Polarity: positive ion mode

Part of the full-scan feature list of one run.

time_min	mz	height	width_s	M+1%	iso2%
13.03	149.951	4.6e1	49	-	-
13.03	454.356	4.4e1	10	-	-
13.03	572.414	3.8e1	8	-	-
13.03	380.312	3.3e1	12	-	-
13.05	658.476	3.6e1	17	-	-
13.06	141.957	4.6e1	12	-	-
13.06	570.423	3.6e1	9	-	-
13.06	335.264	3.3e1	9	-	-
13.06	498.379	3.2e1	10	41	-
13.08	158.958	6.4e1	8	-	-
13.08	394.333	3.3e1	5	-	-
13.10	396.324	4.7e1	6	-	-
13.12	223.984	5.1e1	35	-	-
13.12	528.392	4.7e1	7	-	-
13.13	526.404	3.6e1	4	-	-
13.14	424.341	4.7e1	15	-	-
13.15	101.069	5.5e1	87	-	-
13.17	112.516	5.1e1	41	12	-
13.17	335.272	3.2e1	8	-	-
13.17	484.371	6.0e1	3	-	-
13.17	528.385	5.4e1	9	-	-
13.22	482.382	3.7e1	7	-	-
13.22	149.023	3.2e1	10	-	-
13.23	182.964	7.2e1	8	-	-
13.23	165.983	3.2e1	20	-	-
13.24	570.431	4.1e1	8	-	-
13.24	614.460	3.5e1	6	-	-
13.24	366.302	3.3e1	5	-	-
13.26	158.960	5.5e1	18	-	-
13.27	424.349	4.0e1	3	-	-
13.28	154.965	4.0e1	9	-	-
13.29	149.019	3.2e1	3	-	-
13.31	498.379	3.5e1	7	-	-
13.33	526.416	4.2e1	5	-	-
13.34	438.360	3.7e1	6	-	-
13.35	424.353	4.7e1	9	-	-
13.35	223.985	4.7e1	11	-	-
13.35	614.457	3.5e1	6	-	-
13.35	702.507	3.3e1	8	-	-
13.36	394.328	3.5e1	15	-	-
